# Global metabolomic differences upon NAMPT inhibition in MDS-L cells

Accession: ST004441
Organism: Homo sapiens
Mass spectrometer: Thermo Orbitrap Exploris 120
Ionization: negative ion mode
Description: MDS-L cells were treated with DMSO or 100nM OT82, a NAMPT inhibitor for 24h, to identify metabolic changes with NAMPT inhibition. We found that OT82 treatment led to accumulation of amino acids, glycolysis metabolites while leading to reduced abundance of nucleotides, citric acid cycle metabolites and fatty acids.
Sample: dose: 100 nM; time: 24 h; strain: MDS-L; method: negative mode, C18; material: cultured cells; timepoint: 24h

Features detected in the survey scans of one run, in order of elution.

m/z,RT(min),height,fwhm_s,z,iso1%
187.010,1.78,7.1e4,4,-,-
183.005,1.78,6.6e4,1,-,-
369.155,1.78,5.8e4,3,-,-
124.052,1.78,4.1e4,5,-,-
142.051,1.78,4.1e4,12,-,-
173.082,1.78,3.1e4,9,-,-
238.913,1.78,3.0e4,5,-,-
143.108,1.78,2.9e4,7,-,-
341.124,1.78,2.9e4,3,-,-
206.944,1.78,2.7e4,16,-,-
285.182,1.79,3.4e5,2,1,19
415.095,1.79,3.0e5,1,-,-
271.166,1.79,2.9e5,2,1,15
159.103,1.79,2.7e5,1,-,-
403.197,1.79,2.6e5,1,-,-
401.079,1.79,2.3e5,1,-,-
261.138,1.79,1.6e5,2,-,-
157.087,1.79,1.4e5,6,-,-
183.103,1.79,1.3e5,3,-,-
122.025,1.79,7.8e4,58,-,-
263.135,1.79,5.4e4,1,-,-
171.048,1.79,5.3e4,4,-,-
203.023,1.79,4.2e4,2,-,-
443.229,1.79,4.2e4,4,-,-
134.895,1.79,4.0e4,2,-,-
411.166,1.79,3.9e4,1,-,-
207.066,1.79,3.7e4,2,-,-
397.150,1.79,2.7e4,2,-,-
165.056,1.79,1.6e5,2,-,-
356.103,1.79,6.3e4,1,-,-
427.197,1.79,5.3e4,3,-,-
231.160,1.79,4.9e4,3,-,-
339.145,1.79,4.8e4,3,-,-
443.192,1.79,4.1e4,3,-,-
196.025,1.79,3.8e4,1,-,-
399.166,1.79,3.6e4,3,-,-
100.934,1.79,3.4e4,5,-,-
203.129,1.79,3.3e4,2,-,-
309.134,1.79,3.2e4,2,-,-
117.056,1.79,2.9e4,19,-,-
96.020,1.79,2.7e4,4,-,-
227.129,1.80,2.1e5,4,-,-
275.150,1.80,1.9e5,2,-,-
573.176,1.80,1.0e5,1,-,-
71.014,1.80,6.6e4,65,-,-
383.171,1.80,5.7e4,2,-,-
244.985,1.80,5.5e4,1,-,-
342.088,1.80,4.9e4,1,-,-
429.177,1.80,4.2e4,2,-,-
457.208,1.80,3.5e4,3,-,-
112.040,1.80,3.4e4,32,-,-
209.155,1.80,3.0e4,1,-,-
236.096,1.80,3.4e5,2,-,-
234.064,1.80,1.5e5,2,-,-
269.140,1.80,1.2e5,5,-,-
218.986,1.80,1.1e5,1,-,-
285.171,1.80,1.1e5,3,-,-
239.129,1.80,1.0e5,6,-,-
262.976,1.80,8.5e4,1,-,-
211.098,1.80,7.9e4,6,-,-
193.090,1.80,7.5e4,2,-,-
381.132,1.80,6.8e4,4,-,-
369.192,1.80,5.8e4,4,-,-
287.186,1.80,5.5e4,2,-,-
439.197,1.80,4.2e4,2,-,-
457.244,1.80,3.5e4,1,-,-
367.176,1.80,3.4e4,2,-,-
425.182,1.80,3.1e4,2,-,-
257.139,1.81,3.0e5,2,1,17
338.245,1.81,2.8e5,1,-,-
301.166,1.81,2.6e5,2,-,-
283.155,1.81,1.3e5,6,-,-
247.072,1.81,1.2e5,2,-,-
355.110,1.81,1.1e5,2,-,-
201.077,1.81,1.1e5,6,-,-
217.108,1.81,9.2e4,5,-,-
242.070,1.81,8.9e4,1,-,-
483.152,1.81,7.9e4,1,-,-
205.072,1.81,4.9e4,2,-,-
385.223,1.81,4.8e4,4,-,-
357.107,1.81,4.5e4,2,-,-
397.187,1.81,4.1e4,3,-,-
325.087,1.81,3.2e4,2,-,-
173.118,1.81,3.4e5,3,-,-
245.139,1.81,2.3e5,2,-,-
273.134,1.81,2.0e5,5,-,-
519.149,1.81,1.2e5,1,-,-
319.133,1.81,1.2e5,2,-,-
347.135,1.81,7.6e4,6,-,-
277.123,1.81,6.0e4,2,-,-
128.961,1.81,4.8e4,57,-,-
111.009,1.81,3.8e4,57,-,-
473.239,1.81,3.6e4,2,-,-
624.434,1.82,3.8e5,1,1,28
627.409,1.82,3.4e5,2,1,31
345.155,1.82,3.0e5,5,1,22
268.983,1.82,2.7e5,1,-,-
287.114,1.82,2.4e5,4,1,16
682.349,1.82,2.1e5,2,1,42
610.419,1.82,1.7e5,1,-,-
333.156,1.82,1.6e5,6,-,-
451.329,1.82,1.3e5,2,-,-
312.973,1.82,1.3e5,1,-,-
289.166,1.82,1.2e5,2,-,-
301.121,1.82,1.2e5,2,-,-
323.090,1.82,1.1e5,3,-,-
180.056,1.82,9.5e4,2,-,-
297.171,1.82,8.8e4,7,-,-
281.143,1.82,8.6e4,1,-,-
333.192,1.82,7.6e4,6,-,-
389.145,1.82,6.5e4,6,-,-
219.088,1.82,6.1e4,4,-,-
256.086,1.82,6.0e4,1,-,-
344.979,1.82,5.5e4,2,-,-
237.113,1.82,5.3e4,6,-,-
453.212,1.82,4.7e4,1,-,-
251.096,1.82,4.7e4,1,-,-
411.202,1.82,4.7e4,3,-,-
261.098,1.82,4.6e4,2,-,-
217.072,1.82,4.5e4,2,-,-
471.223,1.82,3.8e4,3,-,-
350.109,1.82,3.8e4,2,-,-
168.067,1.82,3.4e4,2,-,-
713.474,1.82,1.9e5,2,-,-
279.127,1.82,1.6e5,3,-,-
162.046,1.82,1.1e5,2,-,-
559.276,1.82,6.8e4,1,-,-
301.202,1.82,6.3e4,5,-,-
564.413,1.82,6.1e4,1,-,-
143.108,1.82,5.5e4,4,-,-
373.223,1.82,4.9e4,3,-,-
247.119,1.82,4.1e4,2,-,-
262.096,1.83,1.3e5,1,-,-
498.290,1.83,8.8e4,1,-,-
448.307,1.83,8.8e4,1,-,-
181.053,1.83,8.4e4,2,-,-
193.087,1.83,6.6e4,11,-,-
163.025,1.83,6.4e4,2,-,-
163.043,1.83,6.2e4,3,-,-
99.009,1.83,5.5e4,45,-,-
383.208,1.83,5.2e4,3,-,-
337.106,1.83,4.3e4,4,-,-
94.030,1.83,4.1e4,14,-,-
115.076,1.83,3.8e5,2,-,-
389.182,1.83,1.9e5,4,1,28
175.080,1.83,1.7e5,4,-,-
289.129,1.83,1.5e5,4,-,-
343.176,1.83,1.4e5,4,-,-
157.069,1.83,1.2e5,3,-,-
273.098,1.83,1.2e5,6,-,-
259.119,1.83,1.1e5,5,-,-
275.114,1.83,8.9e4,7,-,-
391.197,1.83,7.5e4,6,-,-
199.098,1.83,7.5e4,18,-,-
245.176,1.83,6.4e4,3,-,-
281.139,1.83,5.7e4,4,-,-
351.122,1.83,5.7e4,4,-,-
211.061,1.83,5.5e4,4,-,-
207.051,1.83,5.0e4,4,-,-
257.103,1.83,3.2e5,4,1,17
303.145,1.83,1.9e5,3,-,-
249.153,1.83,1.3e5,2,-,-
319.140,1.83,1.2e5,4,-,-
389.218,1.83,1.1e5,3,-,-
361.150,1.83,9.7e4,6,-,-
113.024,1.83,9.2e4,40,-,-
261.985,1.83,7.5e4,80,-,-
207.103,1.83,6.0e4,3,-,-
392.156,1.83,5.3e4,2,-,-
405.177,1.83,4.2e4,3,-,-
143.035,1.83,4.0e4,6,-,-
271.119,1.84,3.8e5,5,1,16
375.166,1.84,1.7e5,5,-,-
359.135,1.84,1.1e5,8,-,-
355.029,1.84,1.0e5,4,-,-
303.181,1.84,9.6e4,2,-,-
183.066,1.84,5.9e4,10,-,-
325.148,1.84,5.2e4,1,-,-
409.164,1.84,4.7e4,2,-,-
259.082,1.84,4.1e4,5,-,-
273.207,1.84,3.8e4,3,-,-
317.124,1.84,3.7e5,4,-,-
300.043,1.84,2.3e5,5,-,-
365.137,1.84,2.1e5,3,-,-
283.110,1.84,1.2e5,1,-,-
363.166,1.84,1.2e5,4,-,-
267.160,1.84,1.2e5,3,-,-
377.182,1.84,1.1e5,3,-,-
343.125,1.84,1.1e5,5,-,-
381.047,1.84,9.2e4,5,-,-
197.118,1.84,8.8e4,4,-,-
379.153,1.84,8.5e4,4,-,-
305.124,1.84,8.5e4,5,-,-
321.111,1.84,7.2e4,5,-,-
377.076,1.84,6.9e4,4,-,-
291.008,1.84,6.1e4,8,-,-
181.087,1.84,5.9e4,12,-,-
367.134,1.84,5.7e4,3,-,-
437.158,1.84,5.1e4,4,-,-
380.156,1.84,4.9e4,2,-,-
413.218,1.84,4.8e4,4,-,-
295.155,1.84,4.8e4,4,-,-
209.118,1.84,4.4e4,3,-,-
118.016,1.84,4.4e4,8,-,-
169.051,1.84,4.4e4,5,-,-
127.076,1.84,4.3e4,2,-,-
185.082,1.85,2.8e5,4,-,-
87.009,1.85,2.5e5,8,-,-
175.062,1.85,1.7e5,2,-,-
307.095,1.85,1.3e5,4,-,-
587.308,1.85,1.2e5,2,-,-
329.124,1.85,1.2e5,7,-,-
303.051,1.85,1.2e5,2,-,-
355.019,1.85,1.1e5,4,-,-
269.103,1.85,1.0e5,2,-,-
263.060,1.85,9.4e4,1,-,-
353.137,1.85,9.3e4,3,-,-
293.080,1.85,8.4e4,2,-,-
195.103,1.85,7.4e4,8,-,-
209.082,1.85,5.9e4,3,-,-
342.001,1.85,5.8e4,4,-,-
345.119,1.85,5.3e4,4,-,-
427.219,1.85,5.1e4,2,-,-
85.004,1.85,4.0e4,2,-,-
355.212,1.85,3.9e4,4,-,-
241.081,1.85,2.9e5,6,-,-
353.032,1.85,2.8e5,4,-,-
339.003,1.85,1.9e5,5,-,-
423.179,1.85,1.5e5,2,-,-
394.976,1.85,1.3e5,2,-,-
319.176,1.85,1.0e5,5,-,-
403.161,1.85,8.2e4,5,-,-
122.025,1.85,7.2e4,3,-,-
461.239,1.85,6.2e4,12,-,-
235.101,1.85,5.4e4,4,-,-
381.102,1.85,4.9e4,5,-,-
313.202,1.85,4.4e4,4,-,-
389.068,1.85,4.3e4,4,-,-
97.030,1.85,3.7e4,4,-,-
259.155,1.86,3.0e5,2,-,-
387.202,1.86,3.0e5,4,1,22
324.179,1.86,2.7e5,2,1,25
343.140,1.86,2.6e5,5,1,22
201.113,1.86,2.5e5,2,-,-
241.108,1.86,2.3e5,5,-,-
377.022,1.86,1.9e5,4,-,-
403.234,1.86,1.8e5,2,-,-
329.197,1.86,1.8e5,2,-,-
315.137,1.86,1.5e5,2,-,-
300.135,1.86,1.4e5,2,-,-
278.153,1.86,1.3e5,1,-,-
265.142,1.86,1.1e5,2,-,-
379.117,1.86,1.1e5,2,-,-
225.150,1.86,1.1e5,3,-,-
227.093,1.86,1.0e5,5,-,-
356.016,1.86,1.0e5,5,-,-
167.071,1.86,8.8e4,9,-,-
303.109,1.86,8.1e4,6,-,-
128.035,1.86,7.8e4,5,-,-
367.032,1.86,7.4e4,4,-,-
163.076,1.86,7.2e4,3,-,-
380.050,1.86,6.9e4,4,-,-
222.070,1.86,6.6e4,6,-,-
225.077,1.86,6.4e4,9,-,-
333.111,1.86,5.9e4,3,-,-
302.132,1.86,5.9e4,2,-,-
450.198,1.86,5.0e4,2,-,-
129.019,1.86,4.9e4,9,-,-
76.969,1.86,4.4e4,4,-,-
253.145,1.86,3.8e5,2,-,-
297.135,1.86,2.0e5,5,-,-
345.050,1.86,1.8e5,9,-,-
327.164,1.86,1.5e5,2,-,-
281.088,1.86,1.3e5,6,-,-
273.171,1.86,1.2e5,4,-,-
209.155,1.86,1.2e5,2,-,-
305.161,1.86,1.1e5,6,-,-
209.004,1.86,9.7e4,12,-,-
339.164,1.86,7.8e4,2,-,-
433.208,1.86,7.5e4,9,-,-
437.195,1.86,6.9e4,2,-,-
357.014,1.86,6.5e4,5,-,-
572.211,1.86,6.0e4,2,-,-
223.101,1.86,5.4e4,4,-,-
117.056,1.86,5.1e4,5,-,-
251.129,1.86,5.0e4,4,-,-
331.972,1.86,3.8e4,1,-,-
271.155,1.87,1.4e5,7,-,-
255.124,1.87,1.1e5,6,-,-
459.260,1.87,9.0e4,2,-,-
139.076,1.87,5.4e4,4,-,-
503.108,1.87,4.9e4,2,-,-
137.036,1.87,4.0e4,3,-,-
241.145,1.87,3.0e5,2,1,16
601.323,1.87,1.9e5,2,-,-
146.025,1.87,1.2e5,5,-,-
487.255,1.87,8.8e4,2,-,-
249.113,1.87,7.9e4,2,-,-
93.001,1.87,7.7e4,5,-,-
311.114,1.87,6.3e4,2,-,-
419.192,1.87,6.3e4,8,-,-
137.061,1.87,5.0e4,4,-,-
297.098,1.87,4.3e4,2,-,-
194.989,1.87,4.1e4,3,-,-
321.081,1.88,2.4e5,6,-,-
99.045,1.88,1.5e5,12,-,-
320.190,1.88,1.4e5,2,-,-
222.067,1.88,1.0e5,6,-,-
459.224,1.88,8.5e4,12,-,-
197.082,1.88,6.9e4,6,-,-
315.109,1.88,6.3e4,7,-,-
282.083,1.88,5.9e4,5,-,-
223.064,1.88,5.7e4,6,-,-
349.106,1.88,5.4e4,4,-,-
171.028,1.88,4.9e4,6,-,-
481.221,1.88,4.5e4,1,-,-
311.186,1.88,4.5e4,5,-,-
199.134,1.88,3.0e5,5,1,18
375.202,1.88,1.9e5,3,-,-
357.155,1.88,1.9e5,9,-,-
331.176,1.88,1.7e5,7,-,-
327.145,1.88,1.7e5,6,-,-
194.906,1.88,1.6e5,5,-,-
283.119,1.88,1.2e5,8,-,-
177.092,1.88,9.8e4,4,-,-
445.138,1.88,8.8e4,5,-,-
321.156,1.88,8.3e4,2,-,-
213.077,1.88,7.6e4,7,-,-
82.954,1.88,7.4e4,11,-,-
475.218,1.88,4.9e4,4,-,-
259.191,1.88,4.9e4,5,-,-
421.163,1.88,4.4e4,4,-,-
96.009,1.88,4.0e4,3,-,-
302.073,1.88,3.1e5,6,-,-
215.092,1.88,2.6e5,3,-,-
317.197,1.88,2.3e5,2,-,-
89.024,1.88,1.7e5,25,-,-
267.073,1.88,1.7e5,6,-,-
295.119,1.88,1.6e5,4,-,-
401.182,1.88,1.5e5,10,-,-
341.179,1.88,1.4e5,2,-,-
279.048,1.88,1.1e5,6,-,-
341.161,1.88,1.0e5,11,-,-
297.065,1.88,9.8e4,6,-,-
211.134,1.88,8.8e4,9,-,-
295.137,1.88,8.1e4,2,-,-
341.124,1.88,7.0e4,4,-,-
407.148,1.88,6.7e4,9,-,-
433.244,1.88,6.6e4,4,-,-
411.179,1.88,6.4e4,2,-,-
393.132,1.88,6.4e4,4,-,-
173.082,1.88,6.0e4,6,-,-
418.974,1.88,5.6e4,1,-,-
80.002,1.88,3.7e4,2,-,-
313.129,1.89,2.3e5,6,-,-
121.030,1.89,2.2e5,12,-,-
371.171,1.89,1.4e5,13,-,-
307.065,1.89,1.2e5,5,-,-
287.056,1.89,1.1e5,1,-,-
283.137,1.89,1.0e5,1,-,-
554.346,1.89,1.0e5,5,-,-
361.187,1.89,1.0e5,8,-,-
417.177,1.89,1.0e5,9,-,-
104.954,1.89,6.9e4,15,-,-
327.218,1.89,6.9e4,3,-,-
395.192,1.89,6.4e4,2,-,-
371.136,1.89,5.3e4,4,-,-
247.155,1.89,4.6e4,1,-,-
309.134,1.89,4.5e4,4,-,-
308.099,1.89,4.0e4,4,-,-
298.138,1.89,3.9e4,3,-,-
461.203,1.89,3.9e4,2,-,-
476.979,1.89,1.8e5,1,-,-
387.166,1.89,1.7e5,6,-,-
392.977,1.89,1.3e5,2,-,-
445.208,1.89,1.1e5,6,-,-
317.067,1.89,1.1e5,2,-,-
145.051,1.89,9.5e4,5,-,-
325.202,1.89,6.5e4,5,-,-
171.066,1.89,5.1e4,10,-,-
503.286,1.89,5.0e4,3,-,-
361.062,1.89,4.8e4,3,-,-
397.187,1.89,4.3e4,2,-,-
153.056,1.89,4.3e4,5,-,-
121.944,1.89,4.2e4,4,-,-
343.213,1.90,2.4e5,2,1,24
359.171,1.90,2.0e5,11,1,23
534.984,1.90,2.0e5,1,-,-
102.957,1.90,2.0e5,6,-,-
256.192,1.90,1.5e5,2,-,-
506.990,1.90,1.4e5,1,-,-
253.108,1.90,1.3e5,4,-,-
255.010,1.90,1.1e5,2,-,-
267.124,1.90,1.0e5,9,-,-
287.223,1.90,7.9e4,3,-,-
363.202,1.90,6.3e4,7,-,-
118.970,1.90,5.7e4,10,-,-
114.020,1.90,5.2e4,8,-,-
197.082,1.90,5.0e4,2,-,-
233.046,1.90,4.6e4,2,-,-
